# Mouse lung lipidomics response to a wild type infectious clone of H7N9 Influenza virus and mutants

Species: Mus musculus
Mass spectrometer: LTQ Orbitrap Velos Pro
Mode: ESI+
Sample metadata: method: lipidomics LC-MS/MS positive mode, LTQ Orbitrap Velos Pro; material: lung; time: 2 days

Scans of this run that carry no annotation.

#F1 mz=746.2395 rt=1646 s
[184.072, 100] [463.217, 12] [133.982, 7] [185.077, 5] [465.233, 4] [649.491, 4] [466.381, 4] [124.999, 3] [404.397, 3] [521.778, 3] [478.001, 3] [323.331, 3] [150.810, 3] [348.658, 3] [95.977, 3] [342.362, 3] [379.291, 3] [197.131, 3] [365.702, 3] [98.013, 3] [148.133, 3] [417.394, 3]

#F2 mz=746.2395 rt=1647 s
[372.092, 100] [371.079, 83] [356.025, 82] [355.020, 70] [729.522, 34] [236.963, 32] [430.096, 24] [684.159, 22] [606.460, 22] [238.020, 21] [652.195, 18] [649.509, 17] [184.040, 17] [429.103, 14] [687.326, 13] [728.602, 12] [648.547, 9] [711.542, 9] [462.145, 8] [446.277, 7] [605.539, 7] [668.143, 6] [441.231, 6] [669.890, 6] [267.012, 6] [689.450, 5] [547.290, 5] [281.081, 5]

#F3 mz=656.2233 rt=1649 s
[371.048, 100] [445.104, 41] [355.035, 40] [222.992, 24] [593.077, 23] [206.935, 9] [429.000, 4] [297.057, 4] [281.098, 3] [389.052, 3] [371.855, 2]

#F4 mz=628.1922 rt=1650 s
[371.051, 100] [593.081, 39] [223.009, 38] [445.195, 36] [505.163, 19] [610.452, 18] [355.028, 18] [565.141, 12] [523.094, 12] [433.091, 12] [547.464, 10] [611.311, 10] [207.043, 9] [583.211, 9] [388.796, 7] [432.068, 7] [429.180, 5] [417.176, 5] [609.719, 5] [491.135, 5] [342.374, 3] [372.101, 3] [341.342, 3] [567.689, 3] [343.669, 3] [591.305, 3] [319.326, 2] [249.126, 2]

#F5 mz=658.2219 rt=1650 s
[373.066, 100] [371.112, 63] [595.158, 57] [447.130, 56] [357.085, 55] [372.077, 44] [223.046, 25] [355.126, 24] [356.092, 19] [225.053, 17] [445.148, 16] [224.052, 12] [446.174, 11] [207.038, 11] [431.159, 7] [389.477, 6] [640.433, 6] [297.215, 5] [299.118, 5] [209.123, 5] [207.954, 4] [429.259, 3] [641.608, 3] [281.122, 3] [579.246, 2] [267.247, 2] [611.796, 2] [623.531, 2]

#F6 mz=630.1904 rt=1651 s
[373.112, 100] [612.448, 65] [447.247, 50] [595.286, 43] [371.152, 40] [222.999, 38] [611.337, 31] [567.342, 31] [357.090, 31] [531.387, 25] [446.075, 23] [613.455, 23] [225.060, 20] [372.151, 17] [549.447, 17] [355.042, 17] [545.244, 17] [594.354, 16] [445.142, 16] [469.538, 16] [585.552, 15] [573.326, 14] [356.111, 14] [224.001, 13] [421.344, 11] [395.306, 11] [435.169, 10] [193.015, 10]

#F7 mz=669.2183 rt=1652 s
[571.603, 100] [651.467, 84] [610.266, 65] [588.552, 45] [605.489, 45] [613.373, 45] [650.505, 40] [624.563, 39] [606.600, 38] [484.402, 36] [611.192, 35] [431.453, 30] [609.251, 30] [549.561, 27] [625.552, 24] [283.271, 24] [633.128, 20] [195.073, 20] [652.133, 20] [587.360, 19] [564.350, 18] [623.511, 17] [441.160, 17] [356.109, 17] [504.327, 17] [570.970, 16] [391.171, 16] [427.310, 16]

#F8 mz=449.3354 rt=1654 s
[431.348, 100] [404.265, 34] [433.198, 31] [389.374, 20] [386.288, 19] [403.397, 16] [432.414, 15] [391.397, 11] [361.396, 11] [413.433, 11] [359.147, 10] [289.088, 8] [420.367, 7] [393.169, 7] [408.194, 6] [309.218, 6] [290.343, 6] [319.209, 6] [291.299, 5] [295.317, 5] [375.297, 5] [277.272, 5] [441.059, 5] [179.215, 5] [337.367, 4] [367.191, 4] [345.290, 4] [118.122, 4]

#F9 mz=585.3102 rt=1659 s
[194.933, 100] [567.414, 98] [522.447, 55] [374.086, 36] [527.348, 33] [540.499, 30] [525.346, 29] [373.197, 23] [509.250, 23] [413.283, 21] [568.437, 20] [207.226, 19] [337.274, 19] [576.994, 16] [372.246, 16] [430.260, 15] [566.757, 15] [511.263, 13] [497.460, 13] [521.700, 13] [539.397, 12] [557.405, 12] [251.103, 11] [523.364, 10] [371.191, 10] [266.977, 10] [223.002, 9] [453.265, 9]

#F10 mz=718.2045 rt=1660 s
[655.204, 100] [620.511, 30] [700.523, 30] [654.486, 24] [701.832, 16] [699.534, 14] [184.014, 14] [575.643, 13] [639.111, 12] [636.685, 11] [411.360, 9] [681.866, 9] [631.339, 9] [659.757, 8] [658.373, 8] [635.651, 8] [602.477, 8] [491.113, 7] [565.004, 7] [581.031, 7] [329.158, 7] [343.038, 7] [371.104, 6] [373.168, 5] [400.078, 5] [355.046, 5] [641.552, 5] [507.375, 5]

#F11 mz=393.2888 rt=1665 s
[281.115, 100] [148.940, 69] [280.096, 69] [149.947, 66] [150.956, 47] [375.311, 36] [113.076, 34] [154.906, 23] [114.094, 22] [263.059, 17] [279.107, 17] [262.090, 17] [167.946, 17] [71.079, 13] [261.219, 10] [168.993, 9] [166.994, 7] [239.229, 6] [335.188, 6] [376.275, 5] [72.088, 5] [115.058, 5] [333.361, 5] [233.086, 3] [309.097, 3] [349.195, 2] [99.079, 2]

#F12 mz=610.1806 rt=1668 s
[355.068, 100] [285.008, 32] [221.083, 28] [299.060, 21] [149.044, 18] [281.050, 16] [239.094, 13] [400.983, 12] [415.034, 9] [418.993, 6] [344.975, 6] [266.997, 5] [167.055, 3] [225.041, 2]

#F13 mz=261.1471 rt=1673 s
[243.232, 100] [219.125, 13] [140.937, 12] [185.143, 10] [244.247, 10] [217.090, 9] [202.138, 9] [172.022, 8] [220.010, 8] [187.142, 7] [215.143, 7] [205.105, 7] [147.104, 7] [203.014, 7] [201.088, 6] [149.134, 4] [173.061, 4] [163.127, 4] [159.114, 4] [144.979, 4] [161.126, 3] [109.069, 3] [151.090, 3] [135.062, 3] [152.042, 3] [233.256, 2] [213.058, 2] [179.176, 2]

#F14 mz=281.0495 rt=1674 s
[263.143, 100] [221.127, 15] [245.293, 11] [235.188, 8] [223.136, 8] [253.215, 7] [264.164, 7] [183.132, 5] [207.079, 5] [123.039, 4] [169.081, 4] [222.224, 4] [225.184, 4] [125.126, 3] [239.213, 3] [206.154, 3] [113.082, 2] [185.171, 2] [159.169, 2]

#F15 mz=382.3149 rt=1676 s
[103.061, 100] [175.012, 69] [364.306, 44] [337.184, 36] [323.224, 22] [365.211, 16] [311.292, 7] [341.250, 6] [324.074, 5] [322.249, 5] [347.390, 5] [319.360, 5] [294.014, 4] [346.308, 4] [340.366, 4] [284.309, 3] [280.233, 3] [206.134, 3] [124.122, 3] [281.175, 3] [100.118, 3] [270.186, 3] [122.990, 2] [131.045, 2] [274.963, 2] [301.052, 2] [222.141, 2] [101.095, 2]

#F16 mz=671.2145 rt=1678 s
[573.643, 100] [653.190, 55] [551.680, 46] [572.965, 41] [506.165, 40] [653.972, 36] [611.436, 29] [505.202, 24] [490.211, 22] [566.307, 19] [638.238, 19] [595.620, 18] [539.407, 17] [613.493, 16] [590.574, 16] [589.608, 15] [583.574, 15] [628.607, 15] [607.572, 14] [476.276, 13] [369.268, 13] [295.170, 12] [626.698, 11] [311.345, 11] [433.329, 11] [550.664, 11] [654.678, 11] [425.231, 10]

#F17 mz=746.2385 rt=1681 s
[184.072, 100] [355.067, 14] [533.773, 3] [477.139, 3] [362.967, 3] [299.060, 3] [610.875, 3] [135.932, 3] [291.880, 3] [98.854, 3]

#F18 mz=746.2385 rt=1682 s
[355.027, 100] [371.065, 80] [237.008, 78] [683.172, 33] [429.065, 31] [605.473, 20] [728.300, 14] [651.322, 14] [445.245, 8] [387.132, 8] [311.127, 8] [650.718, 7] [267.010, 7] [503.135, 7] [281.046, 7] [682.404, 7] [729.415, 6] [183.950, 6] [206.970, 6] [371.710, 5] [373.091, 5] [669.119, 5] [667.079, 4] [447.181, 4] [648.624, 3] [461.223, 3] [355.872, 3] [385.173, 3]

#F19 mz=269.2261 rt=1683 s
[251.152, 100] [233.167, 26] [213.174, 20] [227.107, 14] [177.159, 11] [189.116, 10] [199.175, 10] [123.132, 9] [175.213, 9] [173.087, 8] [159.146, 7] [186.974, 6] [93.112, 6] [127.041, 6] [252.193, 5] [161.166, 5] [209.233, 5] [145.107, 5] [163.149, 5] [147.124, 4] [223.194, 4] [185.156, 4] [118.874, 4] [157.097, 4] [137.086, 4] [135.079, 4] [149.112, 4] [155.056, 4]

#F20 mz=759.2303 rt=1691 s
[504.144, 100] [280.990, 84] [741.592, 56] [503.201, 51] [281.972, 49] [429.114, 43] [430.179, 29] [742.644, 16] [355.074, 15] [714.430, 14] [183.975, 13] [341.018, 12] [740.546, 11] [661.597, 11] [699.564, 10] [685.569, 10] [670.814, 9] [341.956, 8] [681.417, 7] [696.231, 7] [443.384, 7] [415.095, 7] [430.996, 7] [657.560, 6] [219.177, 6] [517.821, 6] [397.054, 6] [701.319, 6]

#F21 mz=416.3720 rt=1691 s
[345.975, 100] [132.101, 28] [327.964, 26] [344.976, 26] [100.112, 20] [311.292, 17] [129.054, 13] [111.044, 8] [326.964, 8] [188.163, 7] [269.243, 7] [101.059, 5] [123.079, 5] [247.152, 4] [179.112, 4] [119.115, 4] [167.834, 4] [240.765, 4]

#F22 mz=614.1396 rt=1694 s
[597.354, 100] [579.109, 64] [596.497, 59] [359.167, 40] [358.104, 30] [357.033, 30] [533.611, 21] [356.166, 20] [569.526, 18] [551.642, 17] [415.305, 14] [595.546, 13] [581.162, 12] [554.432, 11] [580.020, 11] [509.317, 10] [556.063, 10] [508.484, 10] [137.083, 10] [381.314, 10] [553.423, 9] [550.626, 9] [568.489, 8] [475.425, 8] [464.186, 8] [355.073, 8] [540.195, 7] [496.450, 7]

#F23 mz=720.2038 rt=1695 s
[577.603, 100] [702.502, 83] [657.319, 57] [701.647, 50] [184.120, 37] [622.616, 36] [660.003, 31] [646.465, 18] [494.413, 18] [673.897, 17] [589.808, 17] [508.182, 14] [451.373, 14] [662.897, 14] [353.244, 14] [660.854, 13] [552.387, 13] [535.537, 12] [675.844, 12] [526.489, 12] [599.173, 12] [233.151, 12] [537.014, 12] [390.281, 12] [685.612, 12] [709.705, 12] [624.744, 11] [637.995, 10]

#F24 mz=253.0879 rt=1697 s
[235.142, 100] [210.974, 82] [194.962, 57] [217.175, 17] [197.077, 12] [193.089, 11] [169.031, 7] [177.028, 7] [179.096, 7] [137.066, 5] [211.999, 4] [195.995, 4] [236.197, 3] [164.904, 3] [149.089, 3] [123.051, 3] [150.933, 3] [181.097, 3] [141.157, 3] [225.180, 3] [174.983, 2] [95.076, 2] [218.030, 2] [147.137, 2] [153.025, 2] [111.131, 2]

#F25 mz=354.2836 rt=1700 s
[103.071, 100] [175.088, 71] [337.262, 37] [267.023, 14] [336.337, 10] [309.325, 4]

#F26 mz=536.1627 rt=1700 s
[299.060, 100] [281.050, 75] [149.044, 51] [415.035, 44] [344.975, 23] [359.027, 16] [167.054, 13] [221.083, 11] [223.062, 10] [341.017, 9] [326.964, 6] [239.094, 5] [225.042, 4] [147.065, 3] [476.869, 3]

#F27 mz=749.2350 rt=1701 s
[184.072, 100] [465.233, 48] [124.937, 12] [596.479, 5] [142.947, 5] [246.251, 5] [185.076, 5] [287.018, 5] [214.179, 4] [437.842, 4] [235.103, 4] [254.952, 4] [746.597, 4] [211.899, 4] [674.053, 4] [136.025, 4] [92.917, 4]

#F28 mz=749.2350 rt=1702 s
[357.069, 100] [686.252, 74] [358.132, 71] [356.036, 63] [372.053, 63] [373.124, 57] [237.043, 53] [465.341, 48] [731.600, 47] [184.024, 41] [606.594, 41] [355.023, 39] [239.099, 38] [371.165, 38] [651.641, 33] [654.152, 33] [374.131, 33] [685.615, 31] [730.826, 30] [238.062, 29] [388.248, 27] [605.335, 24] [432.143, 22] [448.155, 22] [430.185, 22] [446.117, 18] [431.161, 17] [652.948, 17]

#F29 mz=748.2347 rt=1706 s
[237.001, 100] [357.079, 90] [730.620, 84] [373.068, 73] [685.024, 71] [354.948, 70] [371.073, 61] [372.022, 54] [356.088, 53] [183.971, 38] [239.028, 32] [605.704, 29] [238.099, 26] [431.136, 26] [430.170, 22] [607.556, 19] [653.193, 19] [729.635, 19] [429.144, 15] [659.518, 12] [703.345, 12] [505.204, 12] [669.361, 11] [650.645, 10] [463.253, 10] [652.089, 10] [671.538, 9] [387.997, 9]

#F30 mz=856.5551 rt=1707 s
[838.647, 100] [769.613, 46] [671.718, 22] [184.017, 19] [820.738, 13] [839.772, 11] [771.377, 9] [768.942, 9] [813.160, 7] [796.797, 6] [798.616, 6] [726.465, 5] [568.581, 5] [766.407, 5] [571.739, 5] [751.621, 5] [797.796, 5] [642.419, 4] [656.484, 4] [406.249, 4] [332.124, 4] [496.499, 4] [465.467, 4] [806.877, 4] [734.801, 4] [761.227, 4] [812.075, 3] [778.238, 3]
